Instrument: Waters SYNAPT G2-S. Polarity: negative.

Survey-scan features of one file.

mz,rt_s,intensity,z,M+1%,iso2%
213.022,348,9.2e2,-,-,-
393.024,353,4.6e3,-,-,-
499.172,353,3.9e3,-,-,-
313.069,353,2.7e3,-,-,-
288.125,353,2.5e3,-,-,-
415.156,353,1.2e3,-,-,-
573.119,353,1.2e3,-,-,-
243.032,353,7.4e2,-,-,-
321.131,353,6.6e2,-,-,-
283.059,357,3.7e3,-,-,-
313.163,357,2.8e3,-,-,-
253.143,357,2.6e3,-,-,-
377.178,357,2.2e3,-,-,-
167.107,357,1.4e3,-,-,-
474.079,357,1.1e3,-,-,-
285.169,360,4.2e3,-,-,-
196.097,360,4.1e3,-,-,-
262.110,360,3.8e3,-,-,-
295.153,360,3.7e3,-,-,-
390.187,360,2.6e3,-,-,-
307.029,360,2.5e3,-,-,-
428.131,360,1.5e3,-,-,-
383.203,360,1.4e3,-,-,-
241.016,360,1.4e3,-,-,-
492.186,360,1.1e3,-,-,-
475.213,360,1.0e3,-,-,-
369.185,360,9.8e2,-,-,-
479.187,360,7.5e2,-,-,-
413.177,365,3.6e3,-,-,-
241.143,365,2.0e3,-,-,-
289.019,365,1.7e3,-,-,-
339.141,365,1.6e3,-,-,-
283.116,365,1.3e3,-,-,-
323.147,365,1.3e3,-,-,-
410.185,365,1.0e3,-,-,-
273.075,369,3.6e3,-,-,-
439.152,369,2.9e3,-,-,-
684.294,369,8.0e2,-,-,-
661.298,374,1.0e3,-,-,-
393.154,374,9.4e2,-,-,-
690.298,377,4.5e3,-,-,-
240.123,377,4.3e3,-,-,-
525.228,377,3.6e3,-,-,-
347.168,377,3.1e3,-,-,-
676.298,377,3.0e3,-,-,-
469.163,377,2.7e3,-,-,-
301.200,377,2.6e3,-,-,-
433.238,377,2.6e3,-,-,-
427.156,377,2.6e3,-,-,-
399.161,377,2.3e3,-,-,-
210.113,377,2.1e3,-,-,-
649.278,377,1.8e3,-,-,-
292.120,382,4.3e3,-,-,-
193.035,382,4.3e3,-,-,-
361.183,382,3.9e3,-,-,-
359.166,382,3.7e3,-,-,-
275.003,382,2.9e3,-,-,-
403.193,382,2.6e3,-,-,-
312.179,382,2.4e3,-,-,-
181.123,382,2.0e3,-,-,-
499.212,382,1.5e3,-,-,-
489.264,382,1.3e3,-,-,-
459.254,382,9.3e2,-,-,-
399.198,386,4.5e3,-,-,-
367.173,386,4.5e3,-,-,-
475.082,386,4.2e3,-,-,-
433.203,386,3.6e3,-,-,-
378.154,386,3.0e3,-,-,-
349.162,386,2.6e3,-,-,-
405.209,386,2.4e3,-,-,-
426.157,386,2.2e3,-,-,-
299.184,386,2.2e3,-,-,-
508.216,386,1.4e3,-,-,-
375.272,386,8.7e2,-,-,-
389.214,390,4.4e3,-,-,-
431.169,390,4.1e3,-,-,-
222.113,390,2.5e3,-,-,-
279.123,390,2.4e3,-,-,-
224.067,390,2.4e3,-,-,-
461.233,390,2.2e3,-,-,-
310.164,390,2.0e3,-,-,-
320.152,390,1.9e3,-,-,-
179.056,390,1.6e3,-,-,-
261.112,390,1.5e3,-,-,-
321.041,390,1.4e3,-,-,-
485.232,390,1.1e3,-,-,-
243.159,390,8.7e2,-,-,-
249.112,395,4.0e3,-,-,-
307.164,395,3.2e3,-,-,-
418.223,395,3.1e3,-,-,-
367.136,395,3.0e3,-,-,-
279.158,395,2.2e3,-,-,-
511.244,395,2.1e3,-,-,-
315.179,395,2.0e3,-,-,-
318.136,395,1.7e3,-,-,-
281.174,395,1.6e3,-,-,-
479.187,395,1.4e3,-,-,-
465.210,395,1.1e3,-,-,-
487.250,395,1.0e3,-,-,-
470.204,395,7.6e2,-,-,-
386.161,398,3.8e3,-,-,-
199.134,398,3.4e3,-,-,-
423.161,398,2.8e3,-,-,-
311.148,398,2.7e3,-,-,-
275.094,398,2.3e3,-,-,-
348.184,398,2.3e3,-,-,-
283.190,398,2.2e3,-,-,-
258.990,398,2.0e3,-,-,-
371.203,398,2.0e3,-,-,-
257.174,398,1.8e3,-,-,-
341.194,398,1.5e3,-,-,-
308.149,398,1.5e3,-,-,-
509.232,398,1.4e3,-,-,-
323.184,398,1.1e3,-,-,-
395.202,403,3.7e3,-,-,-
423.199,403,3.4e3,-,-,-
267.159,403,3.0e3,-,-,-
323.148,403,3.0e3,-,-,-
265.143,403,2.6e3,-,-,-
459.218,403,2.5e3,1,46,-
367.209,403,2.4e3,-,-,-
349.198,403,1.8e3,-,-,-
239.128,403,1.7e3,-,-,-
373.257,403,1.5e3,-,-,-
484.228,403,8.5e2,-,-,-
313.060,407,4.1e3,-,-,-
407.167,407,3.9e3,-,-,-
453.168,407,3.3e3,-,-,-
447.219,407,3.3e3,-,-,-
515.151,407,2.5e3,-,-,-
425.212,407,2.4e3,-,-,-
248.128,407,2.4e3,-,-,-
539.243,407,2.1e3,-,-,-
499.171,407,1.8e3,-,-,-
513.264,407,1.6e3,-,-,-
275.127,407,1.5e3,-,-,-
358.166,407,1.4e3,-,-,-
347.183,407,1.3e3,-,-,-
451.193,407,1.2e3,-,-,-
376.175,407,7.1e2,-,-,-
451.155,412,4.6e3,-,-,-
385.145,412,4.4e3,-,-,-
346.166,412,4.0e3,-,-,-
443.224,412,2.6e3,-,-,-
353.121,412,1.8e3,-,-,-
391.229,412,1.7e3,-,-,-
295.115,412,1.5e3,-,-,-
427.229,412,1.4e3,-,-,-
555.038,412,1.4e3,-,-,-
461.139,412,1.1e3,-,-,-
354.134,412,1.0e3,-,-,-
339.178,412,9.7e2,-,-,-
209.154,412,7.3e2,-,-,-
335.145,412,6.2e2,-,-,-
211.133,415,4.4e3,-,-,-
276.125,415,4.1e3,-,-,-
449.178,415,3.9e3,-,-,-
237.112,415,3.7e3,-,-,-
309.132,415,2.8e3,-,-,-
381.188,415,2.3e3,-,-,-
461.174,415,1.5e3,-,-,-
337.162,415,1.3e3,-,-,-
495.252,415,1.2e3,-,-,-
171.102,415,1.2e3,-,-,-
368.150,415,9.7e2,-,-,-
469.159,415,9.2e2,-,-,-
431.223,419,4.3e3,-,-,-
345.153,419,4.2e3,-,-,-
331.173,419,3.6e3,-,-,-
381.187,419,2.8e3,-,-,-
449.216,419,2.5e3,-,-,-
429.151,419,1.8e3,-,-,-
239.164,419,1.4e3,-,-,-
369.224,419,1.3e3,-,-,-
223.132,419,1.0e3,-,-,-
463.229,419,7.4e2,-,-,-
285.169,424,3.9e3,-,-,-
277.143,424,3.3e3,-,-,-
278.142,424,3.1e3,-,-,-
308.125,424,2.6e3,-,-,-
369.152,424,2.1e3,-,-,-
429.244,424,1.8e3,-,-,-
301.163,424,1.6e3,-,-,-
273.074,424,6.1e2,-,-,-
309.169,424,5.5e2,-,-,-
529.059,428,4.3e3,1,30,-
250.144,428,3.7e3,-,-,-
302.141,428,2.0e3,-,-,-
186.929,428,1.6e3,-,-,-
370.166,428,1.6e3,-,-,-
291.194,428,1.2e3,-,-,-
489.204,428,5.7e2,-,-,-
341.151,432,4.1e3,-,-,-
338.156,432,2.8e3,-,-,-
225.148,432,2.7e3,-,-,-
619.303,432,1.5e3,-,-,-
551.041,432,1.0e3,-,-,-
317.104,432,9.0e2,-,-,-
483.267,432,7.8e2,-,-,-
541.022,432,6.7e2,-,-,-
557.000,432,6.0e2,-,-,-
337.198,432,5.9e2,-,-,-
145.931,432,5.5e2,-,-,-
835.434,436,3.0e3,-,-,-
289.179,436,1.4e3,-,-,-
235.133,436,1.3e3,-,-,-
461.213,436,7.3e2,-,-,-
240.159,441,4.4e3,-,-,-
303.124,441,3.8e3,-,-,-
358.130,441,3.6e3,-,-,-
233.117,441,3.3e3,-,-,-
228.159,441,3.0e3,-,-,-
353.230,441,2.8e3,-,-,-
565.257,441,2.1e3,-,-,-
461.248,441,1.4e3,-,-,-
321.130,441,1.2e3,-,-,-
214.965,441,5.8e2,-,-,-
531.061,441,5.0e2,-,-,-
319.114,444,4.5e3,-,-,-
361.162,444,2.6e3,-,-,-
305.140,444,2.4e3,-,-,-
268.036,444,1.9e3,-,-,-
435.200,444,1.6e3,-,-,-
437.215,444,1.4e3,1,25,-
527.247,444,1.3e3,-,-,-
237.148,444,1.1e3,-,-,-
493.237,444,1.1e3,-,-,-
317.137,444,1.0e3,-,-,-
353.193,444,1.0e3,-,-,-
285.206,444,8.8e2,-,-,-
340.119,444,7.9e2,-,-,-
207.139,444,7.4e2,-,-,-
301.109,444,4.8e2,-,-,-
592.234,444,4.4e2,-,-,-
361.075,448,3.4e3,-,-,-
415.221,448,2.6e3,-,-,-
174.956,448,2.2e3,-,-,-
476.273,448,2.1e3,-,-,-
277.108,448,1.8e3,-,-,-
724.251,448,1.7e3,1,43,-
224.020,448,1.6e3,-,-,-
411.974,448,1.1e3,-,-,-
311.129,448,6.7e2,-,-,-
292.156,448,6.1e2,-,-,-
337.036,448,4.9e2,-,-,-
536.997,448,3.8e2,-,-,-
377.193,453,4.8e3,1,20,-
447.234,453,3.3e3,-,-,-
371.125,453,2.6e3,1,22,-
355.119,453,1.9e3,-,-,-
257.005,453,1.1e3,-,-,-
209.118,453,6.2e2,-,-,-
207.993,453,5.8e2,-,-,-
200.881,453,3.6e2,-,-,-
395.203,456,2.5e3,-,-,-
403.171,456,2.0e3,-,-,-
398.122,456,1.7e3,-,-,-
558.244,456,1.2e3,-,-,-
385.178,456,1.0e3,-,-,-
515.013,456,7.3e2,-,-,-
374.195,456,4.5e2,-,-,-
379.207,461,2.7e3,1,29,-
309.168,461,2.5e3,-,-,-
335.184,461,2.2e3,-,-,-
372.181,461,1.2e3,-,-,-
333.203,461,1.0e3,-,-,-
405.188,461,7.5e2,-,-,-
577.233,461,4.0e2,-,-,-
485.215,465,4.2e3,1,26,-
333.132,465,3.5e3,-,-,-
492.205,465,3.0e3,2,54,-
581.244,465,3.0e3,2,63,-
335.219,465,2.6e3,-,-,-
410.121,465,2.3e3,-,-,-
566.239,465,2.2e3,2,63,-
509.027,465,2.1e3,1,30,-
345.133,465,1.5e3,-,-,-
185.119,465,1.1e3,-,-,-
247.133,465,1.0e3,-,-,-
254.916,465,8.7e2,-,-,-
319.152,465,7.8e2,-,-,-
772.516,465,4.8e2,-,-,-
254.957,465,4.4e2,-,-,-
592.736,465,4.1e2,-,-,-
283.262,465,3.6e2,-,-,-
263.164,470,3.6e3,-,-,-
339.197,470,3.5e3,1,22,-
337.202,470,2.5e3,1,30,-
409.232,470,1.7e3,1,27,-
391.173,470,1.6e3,-,-,-
232.975,470,1.5e3,-,-,-
508.217,470,1.4e3,2,46,-
256.845,470,5.6e2,-,-,-
304.156,473,1.9e3,-,-,-
293.176,473,1.6e3,1,24,-
719.352,473,1.2e3,-,-,-
433.181,473,7.5e2,-,-,-
539.043,473,3.9e2,-,-,-
461.137,473,3.8e2,-,-,-
391.170,477,1.1e3,-,-,-
540.090,477,7.8e2,-,-,-
438.265,477,5.0e2,-,-,-
174.863,477,4.9e2,-,-,-
631.375,482,4.7e3,-,-,-
390.137,482,3.6e3,-,-,-
335.183,482,2.8e3,-,-,-
445.218,482,2.1e3,-,-,-
484.064,482,1.5e3,-,-,-
809.382,482,1.4e3,-,-,-
265.178,482,9.3e2,-,-,-
477.217,482,8.4e2,-,-,-
279.121,482,7.0e2,-,-,-
160.019,482,4.8e2,-,-,-
241.179,482,3.9e2,-,-,-
793.424,485,4.3e3,1,61,16
447.234,485,1.8e3,-,-,-
373.164,485,1.6e3,-,-,-
522.200,485,1.4e3,2,55,-
341.152,485,1.2e3,-,-,-
499.212,485,1.1e3,-,-,-
519.199,485,7.0e2,-,-,-
371.149,485,5.0e2,-,-,-
562.171,485,4.0e2,-,-,-
202.981,485,3.6e2,-,-,-
538.307,490,2.8e3,-,-,-
343.246,490,2.2e3,-,-,-
249.112,490,1.6e3,-,-,-
437.216,490,1.5e3,-,-,-
451.194,490,1.4e3,-,-,-
396.194,490,1.2e3,2,56,-
811.389,490,9.1e2,-,-,-
365.136,490,8.4e2,-,-,-
261.042,490,4.6e2,-,-,-
550.179,490,4.2e2,-,-,-
359.219,490,3.7e2,-,-,-
347.183,493,2.5e3,-,-,-
531.292,493,1.4e3,-,-,-
778.360,493,1.3e3,1,30,-
599.311,493,8.1e2,-,-,-
201.989,493,5.2e2,-,-,-
528.179,493,4.0e2,-,-,-
777.358,498,2.4e3,1,48,17
478.287,498,1.8e3,-,-,-
435.246,498,1.0e3,-,-,-
810.388,498,9.0e2,-,-,-
673.385,498,6.9e2,-,-,-
799.340,498,5.4e2,-,-,-
561.170,498,5.1e2,-,-,-
501.088,498,3.5e2,-,-,-
367.209,502,3.0e3,1,27,-
291.194,502,2.3e3,-,-,-
481.132,502,7.1e2,-,-,-
431.165,502,5.9e2,-,-,-
435.195,502,5.0e2,-,-,-
515.115,502,4.3e2,-,-,-
361.147,502,4.2e2,-,-,-
285.125,502,4.1e2,-,-,-
379.209,505,4.1e3,-,-,-
577.198,505,3.7e3,-,-,-
375.181,505,3.7e3,1,19,-
277.216,505,3.6e3,-,-,-
349.199,505,3.1e3,-,-,-
263.128,505,2.4e3,-,-,-
725.379,505,2.2e3,-,-,-
397.131,505,8.4e2,-,-,-
619.280,505,7.8e2,-,-,-
289.143,505,5.8e2,-,-,-
807.369,505,3.3e2,-,-,-
196.098,505,2.3e2,-,-,-
614.323,510,3.7e3,-,-,-
361.197,510,3.2e3,-,-,-
269.211,510,2.5e3,-,-,-
649.334,510,2.0e3,-,-,-
225.062,510,6.5e2,-,-,-
419.252,510,3.7e2,-,-,-
172.097,510,2.6e2,-,-,-
271.226,514,2.5e3,-,-,-
464.310,514,1.8e3,-,-,-
423.165,514,1.7e3,1,26,-
437.262,514,1.3e3,-,-,-
663.266,514,7.4e2,-,-,-
453.212,514,5.3e2,-,-,-
532.292,519,1.6e3,-,-,-
568.323,519,1.4e3,1,42,-
598.282,519,1.3e3,-,-,-
321.171,519,1.0e3,-,-,-
323.166,519,7.9e2,-,-,-
499.713,519,7.0e2,-,-,-
449.224,519,6.5e2,-,-,-
401.205,519,3.7e2,-,-,-
615.341,519,3.6e2,-,-,-
436.250,519,3.4e2,-,-,-
624.344,519,2.8e2,-,-,-
345.167,522,4.3e3,1,25,-
431.239,522,2.9e3,-,-,-
365.227,522,1.4e3,-,-,-
459.110,522,6.3e2,-,-,-
447.210,522,5.5e2,-,-,-
176.895,522,4.4e2,-,-,-
395.252,522,4.1e2,-,-,-
